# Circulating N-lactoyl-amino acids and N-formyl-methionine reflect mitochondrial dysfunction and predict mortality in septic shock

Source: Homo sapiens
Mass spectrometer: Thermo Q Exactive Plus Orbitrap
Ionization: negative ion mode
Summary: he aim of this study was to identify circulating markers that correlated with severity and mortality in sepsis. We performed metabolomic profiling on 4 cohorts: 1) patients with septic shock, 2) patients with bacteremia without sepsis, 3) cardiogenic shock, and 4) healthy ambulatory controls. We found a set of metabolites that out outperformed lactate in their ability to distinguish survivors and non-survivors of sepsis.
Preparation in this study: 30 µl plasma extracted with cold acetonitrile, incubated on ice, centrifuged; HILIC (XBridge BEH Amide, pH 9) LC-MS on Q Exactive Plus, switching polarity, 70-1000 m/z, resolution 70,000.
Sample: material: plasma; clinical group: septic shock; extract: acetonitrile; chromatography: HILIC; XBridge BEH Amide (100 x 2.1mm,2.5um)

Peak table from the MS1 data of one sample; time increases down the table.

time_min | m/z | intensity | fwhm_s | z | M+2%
3.75 | 201.077 | 3.5e5 | 11 | - | -
3.75 | 222.044 | 3.2e5 | 5 | - | -
3.75 | 144.030 | 3.2e5 | 7 | - | -
3.75 | 338.026 | 3.1e5 | 6 | - | -
3.75 | 294.037 | 3.0e5 | 6 | - | -
3.75 | 375.095 | 2.4e5 | 7 | - | -
3.75 | 112.040 | 2.3e5 | 9 | - | -
3.75 | 362.065 | 2.3e5 | 5 | - | -
3.75 | 184.947 | 2.3e5 | 5 | - | -
3.75 | 235.042 | 1.7e5 | 11 | - | -
3.75 | 97.030 | 1.6e5 | 13 | - | -
3.75 | 141.056 | 1.5e5 | 5 | - | -
3.75 | 259.082 | 1.5e5 | 7 | - | -
3.75 | 269.212 | 1.3e5 | 27 | - | -
3.75 | 266.114 | 1.3e5 | 6 | - | -
3.75 | 171.103 | 1.2e5 | 28 | - | -
3.77 | 158.046 | 1.0e6 | 6 | - | -
3.77 | 341.124 | 7.7e5 | 8 | 1 | -
3.77 | 361.151 | 6.6e5 | 13 | 1 | -
3.77 | 74.025 | 5.1e5 | 15 | - | -
3.77 | 99.009 | 5.1e5 | 7 | - | -
3.77 | 479.229 | 3.8e5 | 5 | - | -
3.77 | 321.156 | 3.0e5 | 9 | - | -
3.77 | 357.119 | 3.0e5 | 15 | - | -
3.77 | 266.104 | 2.7e5 | 6 | - | -
3.77 | 269.060 | 2.5e5 | 9 | - | -
3.77 | 110.036 | 2.4e5 | 11 | - | -
3.77 | 369.083 | 2.3e5 | 14 | - | -
3.77 | 143.071 | 1.9e5 | 16 | - | -
3.77 | 213.077 | 1.8e5 | 12 | - | -
3.77 | 277.110 | 1.7e5 | 13 | - | -
3.77 | 347.135 | 1.5e5 | 9 | - | -
3.77 | 349.151 | 1.4e5 | 7 | - | -
3.77 | 196.007 | 1.3e5 | 12 | - | -
3.77 | 363.203 | 1.2e5 | 13 | - | -
3.77 | 113.061 | 9.5e4 | 14 | - | -
3.79 | 224.028 | 9.5e5 | 6 | - | -
3.79 | 236.103 | 9.4e5 | 7 | - | -
3.79 | 164.023 | 8.5e5 | 6 | - | -
3.79 | 232.020 | 6.6e5 | 6 | - | -
3.79 | 107.050 | 6.6e5 | 6 | - | -
3.79 | 137.987 | 6.0e5 | 8 | - | -
3.79 | 243.160 | 4.6e5 | 6 | - | -
3.79 | 232.088 | 4.6e5 | 5 | - | -
3.79 | 151.040 | 4.3e5 | 8 | - | -
3.79 | 208.935 | 4.2e5 | 8 | - | -
3.79 | 228.088 | 4.2e5 | 6 | - | -
3.79 | 207.014 | 4.2e5 | 8 | - | -
3.79 | 246.008 | 4.0e5 | 6 | - | -
3.79 | 153.019 | 3.9e5 | 6 | - | -
3.79 | 96.960 | 3.5e5 | 9 | - | -
3.79 | 259.013 | 3.4e5 | 7 | - | -
3.79 | 300.073 | 3.3e5 | 5 | - | -
3.79 | 464.301 | 3.2e5 | 5 | - | -
3.79 | 471.154 | 3.2e5 | 5 | - | -
3.79 | 163.061 | 3.1e5 | 11 | - | -
3.79 | 427.197 | 3.1e5 | 6 | - | -
3.79 | 163.007 | 2.5e5 | 5 | - | -
3.79 | 235.106 | 2.5e5 | 5 | - | -
3.79 | 284.023 | 2.2e5 | 9 | - | -
3.79 | 248.972 | 2.1e5 | 11 | - | -
3.79 | 266.061 | 1.6e5 | 5 | - | -
3.79 | 269.078 | 1.4e5 | 8 | - | -
3.79 | 164.839 | 1.4e5 | 6 | - | -
3.79 | 203.056 | 1.4e5 | 19 | - | -
3.79 | 88.041 | 1.2e5 | 21 | - | -
3.79 | 261.080 | 1.1e5 | 7 | - | -
3.79 | 245.103 | 1.0e5 | 13 | - | -
3.79 | 398.154 | 9.9e4 | 13 | - | -
3.79 | 204.088 | 9.8e4 | 6 | - | -
3.81 | 137.024 | 9.6e5 | 15 | - | -
3.81 | 96.922 | 8.8e5 | 11 | - | -
3.81 | 371.098 | 7.3e5 | 5 | - | -
3.81 | 130.087 | 4.1e5 | 8 | - | -
3.81 | 260.024 | 3.3e5 | 6 | - | -
3.81 | 223.055 | 3.3e5 | 7 | - | -
3.81 | 250.098 | 3.2e5 | 6 | - | -
3.81 | 391.209 | 3.2e5 | 7 | - | -
3.81 | 355.069 | 3.2e5 | 7 | - | -
3.81 | 277.145 | 2.8e5 | 5 | - | -
3.81 | 168.041 | 2.8e5 | 7 | - | -
3.81 | 391.080 | 2.7e5 | 6 | - | -
3.81 | 329.088 | 2.6e5 | 18 | - | -
3.81 | 219.077 | 2.6e5 | 5 | - | -
3.81 | 493.229 | 2.5e5 | 5 | - | -
3.81 | 303.021 | 2.1e5 | 6 | - | -
3.81 | 109.029 | 1.9e5 | 5 | - | -
3.81 | 331.104 | 1.8e5 | 12 | - | -
3.81 | 210.932 | 1.8e5 | 11 | - | -
3.81 | 543.209 | 1.7e5 | 11 | - | -
3.81 | 116.973 | 1.5e5 | 57 | - | -
3.81 | 158.021 | 1.3e5 | 11 | - | -
3.81 | 113.055 | 1.3e5 | 18 | - | -
3.81 | 166.051 | 1.2e5 | 13 | - | -
3.81 | 331.176 | 1.0e5 | 8 | - | -
3.83 | 96.970 | 7.7e5 | 21 | - | -
3.83 | 230.013 | 7.4e5 | 19 | 1 | -
3.83 | 227.104 | 7.1e5 | 6 | - | -
3.83 | 157.027 | 6.8e5 | 11 | - | -
3.83 | 229.119 | 6.7e5 | 6 | - | -
3.83 | 145.087 | 5.7e5 | 7 | - | -
3.83 | 355.104 | 5.0e5 | 12 | - | -
3.83 | 315.042 | 4.7e5 | 14 | - | -
3.83 | 293.103 | 4.6e5 | 6 | - | -
3.83 | 343.140 | 4.5e5 | 14 | - | -
3.83 | 197.046 | 3.5e5 | 7 | - | -
3.83 | 539.250 | 3.4e5 | 5 | - | -
3.83 | 262.092 | 3.4e5 | 12 | - | -
3.83 | 271.130 | 3.3e5 | 6 | - | -
3.83 | 229.083 | 2.6e5 | 5 | - | -
3.83 | 242.044 | 2.5e5 | 7 | - | -
3.83 | 159.025 | 2.3e5 | 8 | - | -
3.83 | 393.060 | 2.0e5 | 15 | - | -
3.83 | 123.045 | 2.0e5 | 5 | - | -
3.83 | 100.023 | 1.9e5 | 5 | - | -
3.83 | 160.935 | 1.9e5 | 5 | - | -
3.83 | 154.881 | 1.5e5 | 15 | - | -
3.83 | 212.840 | 1.5e5 | 13 | - | -
3.83 | 395.111 | 1.5e5 | 13 | - | -
3.83 | 397.127 | 1.4e5 | 13 | - | -
3.83 | 115.015 | 1.4e5 | 16 | - | -
3.83 | 343.995 | 1.4e5 | 11 | - | -
3.83 | 319.140 | 1.1e5 | 7 | - | -
3.85 | 197.808 | 1.1e6 | 5 | - | -
3.85 | 195.811 | 8.9e5 | 5 | - | -
3.85 | 262.039 | 8.9e5 | 7 | - | -
3.85 | 135.895 | 7.5e5 | 11 | - | -
3.85 | 199.805 | 5.5e5 | 11 | - | -
3.85 | 372.049 | 5.3e5 | 4 | - | -
3.85 | 152.884 | 5.3e5 | 15 | - | -
3.85 | 116.929 | 4.7e5 | 8 | - | -
3.85 | 184.062 | 4.1e5 | 15 | - | -
3.85 | 132.900 | 3.7e5 | 9 | - | -
3.85 | 321.051 | 3.4e5 | 6 | - | -
3.85 | 213.017 | 3.2e5 | 8 | - | -
3.85 | 220.971 | 3.1e5 | 9 | - | -
3.85 | 210.842 | 3.1e5 | 14 | - | -
3.85 | 98.967 | 3.0e5 | 20 | - | -
3.85 | 300.019 | 2.8e5 | 5 | - | -
3.85 | 267.124 | 2.7e5 | 7 | - | -
3.85 | 180.029 | 2.3e5 | 6 | - | -
3.85 | 201.027 | 2.1e5 | 9 | - | -
3.85 | 137.892 | 2.1e5 | 11 | - | -
3.85 | 283.130 | 1.7e5 | 11 | - | -
3.85 | 267.073 | 1.7e5 | 6 | - | -
3.85 | 179.056 | 1.6e5 | 7 | - | -
3.85 | 233.026 | 1.6e5 | 7 | - | -
3.85 | 231.045 | 1.6e5 | 6 | - | -
3.85 | 216.051 | 1.4e5 | 7 | - | -
3.85 | 259.101 | 1.4e5 | 9 | - | -
3.85 | 350.088 | 1.2e5 | 5 | - | -
3.85 | 222.968 | 1.1e5 | 7 | - | -
3.85 | 286.772 | 1.1e5 | 9 | - | -
3.85 | 186.077 | 1.1e5 | 12 | - | -
3.85 | 293.176 | 9.7e4 | 13 | - | -
3.85 | 286.040 | 9.3e4 | 6 | - | -
3.85 | 179.038 | 9.0e4 | 13 | - | -
3.85 | 220.887 | 8.6e4 | 17 | - | -
3.85 | 167.837 | 8.6e4 | 12 | - | -
3.86 | 296.063 | 8.9e5 | 9 | 1 | 8
3.86 | 167.035 | 8.5e5 | 6 | - | -
3.86 | 443.052 | 7.1e5 | 5 | - | -
3.86 | 269.067 | 6.9e5 | 6 | - | -
3.86 | 391.112 | 6.5e5 | 5 | - | -
3.86 | 162.023 | 5.9e5 | 7 | - | -
3.86 | 379.044 | 5.7e5 | 6 | - | -
3.86 | 268.801 | 5.0e5 | 13 | - | -
3.86 | 150.887 | 4.5e5 | 17 | - | -
3.86 | 231.028 | 4.2e5 | 9 | - | -
3.86 | 270.798 | 3.6e5 | 14 | - | -
3.86 | 266.804 | 3.3e5 | 14 | - | -
3.86 | 285.146 | 3.3e5 | 6 | - | -
3.86 | 279.014 | 3.3e5 | 6 | - | -
3.86 | 225.113 | 3.1e5 | 6 | - | -
3.86 | 147.047 | 3.1e5 | 9 | - | -
3.86 | 152.011 | 3.0e5 | 5 | - | -
3.86 | 259.076 | 2.7e5 | 6 | - | -
3.86 | 266.964 | 2.6e5 | 5 | - | -
3.86 | 252.099 | 2.4e5 | 8 | - | -
3.86 | 208.845 | 2.2e5 | 13 | - | -
3.86 | 499.103 | 2.2e5 | 5 | - | -
3.86 | 78.986 | 2.2e5 | 6 | - | -
3.86 | 371.135 | 2.0e5 | 13 | - | -
3.86 | 278.107 | 1.7e5 | 7 | - | -
3.86 | 326.760 | 1.6e5 | 11 | - | -
3.86 | 284.775 | 1.5e5 | 13 | - | -
3.86 | 537.234 | 1.3e5 | 5 | - | -
3.86 | 328.757 | 1.3e5 | 12 | - | -
3.86 | 229.072 | 1.3e5 | 17 | - | -
3.86 | 272.795 | 1.2e5 | 12 | - | -
3.86 | 208.093 | 1.2e5 | 6 | - | -
3.86 | 282.778 | 1.1e5 | 8 | - | -
3.86 | 281.011 | 9.1e4 | 5 | - | -
3.86 | 169.834 | 8.9e4 | 13 | - | -
3.88 | 263.095 | 8.7e5 | 6 | - | -
3.88 | 399.166 | 8.3e5 | 6 | 1 | -
3.88 | 330.029 | 5.2e5 | 6 | - | -
3.88 | 295.121 | 4.1e5 | 6 | - | -
3.88 | 363.049 | 3.6e5 | 6 | - | -
3.88 | 308.078 | 3.5e5 | 5 | - | -
